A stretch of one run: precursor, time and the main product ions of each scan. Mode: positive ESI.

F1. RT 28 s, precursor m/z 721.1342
<mass>100.1125 540.0063 622.0280 623.0331</mass>
<rel_int>346 59 999 118</rel_int>

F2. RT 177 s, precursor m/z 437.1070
<mass>108.0445 124.0892 156.0088 204.0441 279.0912 280.0938 335.0474 353.0619 371.0698 372.0727</mass>
<rel_int>259 247 247 401 704 190 510 310 999 155</rel_int>

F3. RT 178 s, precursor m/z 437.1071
<mass>108.0453 124.0872 156.0110 204.0429 279.0898 298.0648 335.0493 353.0580 371.0696 372.0722</mass>
<rel_int>180 261 389 540 794 166 531 313 999 230</rel_int>

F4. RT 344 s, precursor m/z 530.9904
<mass>88.0214 276.9896 277.9933 278.9860 294.9991</mass>
<rel_int>204 999 146 174 54</rel_int>

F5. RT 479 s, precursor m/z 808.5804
<mass>146.9821 164.9953 184.0732 603.5339 604.5328 625.5142 626.5136 749.5171 750.5106 808.5859</mass>
<rel_int>422 78 999 173 81 238 101 348 189 332</rel_int>

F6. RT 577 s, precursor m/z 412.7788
<mass>124.9977 163.0146 184.0726 321.2112 322.2089 337.2051 339.2201 340.2245 341.2301 357.2312</mass>
<rel_int>69 128 82 206 68 135 999 302 59 396</rel_int>

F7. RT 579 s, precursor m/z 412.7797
<mass>86.0973 124.9990 163.0154 181.0262 184.0734 321.2115 337.2078 339.2211 340.2284 357.2299</mass>
<rel_int>61 113 82 68 82 213 93 999 206 275</rel_int>

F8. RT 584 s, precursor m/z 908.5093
<mass>303.9865 305.9798 306.9826 307.9855 908.5085</mass>
<rel_int>61 999 214 41 496</rel_int>

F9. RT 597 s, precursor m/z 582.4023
<mass>298.3108 311.2930 316.3214 339.2180 504.3404 558.0175 579.3938 582.4036</mass>
<rel_int>132 142 52 79 64 47 54 999</rel_int>

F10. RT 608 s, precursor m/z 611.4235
<mass>609.3550 611.4236</mass>
<rel_int>41 999</rel_int>

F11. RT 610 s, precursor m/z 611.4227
<mass>611.3113 611.4230</mass>
<rel_int>40 999</rel_int>

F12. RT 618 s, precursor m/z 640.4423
<mass>283.2676 640.4438</mass>
<rel_int>42 999</rel_int>

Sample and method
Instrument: maXis
Study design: Food and beverage samples from Italy, including plants, insects, dairy and processed foods, were profiled by untargeted LC-MS/MS after ethanol-water extraction. The design is a survey of many food types, with no treatment groups.
Method: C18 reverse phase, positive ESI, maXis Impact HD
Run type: blank
Project: GFOP - Food - Italy - Italy plate2
